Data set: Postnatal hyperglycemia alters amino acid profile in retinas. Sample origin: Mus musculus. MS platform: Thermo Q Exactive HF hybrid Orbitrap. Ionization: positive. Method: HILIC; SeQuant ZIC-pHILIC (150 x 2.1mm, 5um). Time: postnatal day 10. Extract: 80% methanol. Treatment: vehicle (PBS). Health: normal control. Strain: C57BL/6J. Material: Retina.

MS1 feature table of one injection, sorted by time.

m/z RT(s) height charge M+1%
145.0318 215 5.8e4 - -
166.0532 215 4.8e4 - -
154.0974 216 1.5e5 - -
236.0915 216 1.2e5 - -
116.0532 216 4.7e4 - -
222.0524 217 1.2e5 - -
222.0792 217 5.3e4 - -
224.1490 217 4.7e4 - -
166.0654 220 2.0e5 - -
162.0952 220 4.3e4 - -
167.9935 223 3.1e5 1 5
146.0811 223 2.5e5 1 5
260.1853 223 1.2e5 - -
144.9275 223 6.3e4 - -
221.0502 223 6.1e4 - -
162.0204 223 4.3e4 - -
250.1104 223 3.9e4 - -
138.0914 224 1.1e5 - -
110.0604 227 3.7e4 - -
224.1095 227 3.6e4 - -
162.0216 227 3.4e4 - -
162.0961 227 3.3e4 - -
73.0767 230 4.8e4 - -
223.1062 232 3.5e5 - -
151.0964 232 2.6e5 - -
100.0762 232 2.5e5 1 4
120.0559 232 1.6e5 - -
221.0521 232 7.3e4 - -
223.1169 232 4.4e4 - -
168.1230 234 1.3e5 1 7
225.9478 234 6.3e4 - -
298.0055 234 4.0e4 - -
330.9482 234 3.9e4 - -
151.0324 235 1.6e5 1 6
298.1884 235 5.0e4 - -
81.0454 238 4.7e4 - -
133.0972 239 5.8e4 - -
105.0428 240 8.8e4 - -
175.1076 240 4.4e4 - -
206.1384 240 4.1e4 - -
174.0218 242 1.5e5 - -
129.0660 242 4.0e4 - -
116.0710 243 5.0e4 - -
144.0655 245 1.0e5 - -
299.0943 245 9.2e4 - -
402.0703 245 4.8e4 - -
282.1097 245 3.4e4 - -
211.1076 245 3.1e4 - -
86.0607 246 1.8e5 - -
235.9126 246 1.4e5 - -
134.0811 246 6.5e4 - -
304.9149 246 4.1e4 - -
103.9557 246 3.8e4 - -
123.0798 248 1.6e5 - -
145.0132 248 3.6e4 - -
217.1545 248 3.3e4 - -
300.0922 250 3.1e5 1 14
223.9495 250 2.1e5 1 7
233.9145 250 1.6e5 - -
142.0975 250 5.5e4 - -
509.1845 250 5.1e4 - -
114.0552 250 3.8e4 - -
130.0863 252 1.6e5 - -
302.9169 252 1.1e5 - -
106.9720 252 4.6e4 - -
128.0708 252 3.1e4 - -
101.0715 253 3.7e4 - -
212.0326 253 3.3e4 - -
118.0866 254 1.7e5 - -
237.0722 254 7.2e4 - -
130.9666 255 9.1e4 - -
344.9276 255 5.9e4 - -
144.9502 255 3.8e4 - -
169.0970 255 3.0e4 - -
159.1126 257 4.2e5 - -
80.0501 257 4.0e5 - -
72.0451 257 1.1e5 - -
172.1077 257 9.5e4 - -
105.0448 257 4.9e4 - -
237.9108 257 3.6e4 - -
83.0746 257 3.4e4 - -
79.0419 258 1.6e5 - -
97.0766 258 6.9e4 - -
78.0339 258 4.4e4 - -
400.8872 258 4.2e4 - -
265.9599 258 3.4e4 - -
386.9382 258 3.4e4 - -
226.0033 261 1.0e5 - -
78.0342 261 5.6e4 - -
90.0748 261 5.6e4 - -
346.9254 261 4.0e4 - -
277.1178 261 3.8e4 - -
242.2223 261 3.7e4 - -
124.0831 262 3.2e5 - -
79.0219 262 2.6e5 - -
194.0810 262 1.4e5 - -
211.1187 262 6.7e4 - -
157.0785 262 5.9e4 - -
476.1672 262 5.5e4 - -
186.9362 262 4.9e4 - -
115.4041 262 4.4e4 - -
279.0930 262 4.2e4 - -
265.0791 263 1.6e5 - -
256.0633 263 5.9e4 - -
353.4277 263 5.5e4 - -
96.0449 265 3.3e5 - -
287.0612 265 1.8e5 - -
904.7763 265 5.8e4 - -
279.2507 265 5.6e4 - -
226.1930 265 4.8e4 - -
405.1993 265 4.6e4 - -
106.0290 265 4.1e4 - -
100.5298 265 3.9e4 - -
113.0714 266 7.0e4 - -
353.4320 266 4.9e4 - -
226.1953 266 4.8e4 - -
69.8125 266 3.4e4 - -
492.2278 266 3.2e4 - -
83.0472 266 3.1e4 - -
79.0419 267 2.5e5 - -
222.7855 267 8.1e4 - -
628.3132 267 6.4e4 - -
461.6217 267 5.5e4 - -
279.2536 267 5.2e4 - -
88.3566 267 4.2e4 - -
235.1187 267 3.6e4 - -
202.1184 267 3.3e4 - -
78.2670 267 3.2e4 - -
122.6810 268 1.1e5 - -
123.4312 268 9.6e4 - -
187.1262 268 9.1e4 - -
105.0448 268 8.6e4 - -
115.4050 268 4.4e4 - -
123.0061 270 4.3e5 - -
122.6786 270 1.4e5 - -
123.4337 270 1.2e5 - -
222.7876 270 1.1e5 - -
303.2162 270 6.5e4 - -
628.3250 270 5.0e4 - -
72.0815 270 4.7e4 - -
904.7913 270 4.5e4 - -
186.9373 270 3.9e4 - -
123.1297 271 4.0e5 - -
238.1646 271 4.7e4 - -
81.0535 271 4.2e4 - -
69.8129 271 3.5e4 - -
86.0970 271 3.3e4 - -
100.5309 271 3.2e4 - -
97.0401 272 1.2e5 - -
172.1523 272 5.7e4 - -
75.1005 272 4.8e4 - -
206.0670 272 4.3e4 - -
265.9600 272 4.1e4 - -
84.0563 272 3.8e4 - -
230.1497 272 3.6e4 - -
154.0497 273 4.1e5 - -
123.0054 273 3.1e5 - -
177.0656 273 2.8e5 1 11
150.0582 273 1.5e5 - -
364.2689 273 8.9e4 - -
243.0972 273 5.7e4 - -
112.0622 273 5.4e4 - -
218.1538 273 4.4e4 - -
248.1741 273 4.3e4 - -
304.2114 275 3.9e5 - -
136.0392 275 3.1e5 - -
127.0502 275 2.1e5 - -
282.1193 275 1.7e5 - -
102.0554 275 1.4e5 - -
359.2400 275 3.7e4 - -
327.0537 275 3.1e4 - -
90.0555 276 4.1e4 - -
123.4341 277 6.8e4 - -
180.1592 277 6.4e4 - -
165.1134 277 3.8e4 - -
400.8872 277 3.2e4 - -
142.1227 277 3.1e4 - -
127.0729 279 1.5e5 - -
255.0252 279 6.8e4 - -
305.2148 279 6.8e4 - -
154.0974 279 6.7e4 - -
106.9720 279 4.2e4 - -
104.1074 279 3.7e4 - -
192.0062 279 3.6e4 - -
127.0868 279 3.3e4 - -
143.0816 279 3.2e4 - -
86.0607 280 1.6e5 - -
148.0745 280 1.0e5 - -
120.0659 280 1.0e5 - -
167.0926 280 8.1e4 - -
246.2383 280 6.2e4 - -
213.9882 280 5.0e4 - -
109.0764 280 5.0e4 - -
155.0700 280 4.5e4 - -
279.1587 281 5.6e4 - -
172.0966 281 4.4e4 - -
339.3447 282 4.0e4 - -
251.0964 284 2.3e5 - -
69.0455 284 1.7e5 - -
148.0757 284 1.2e5 - -
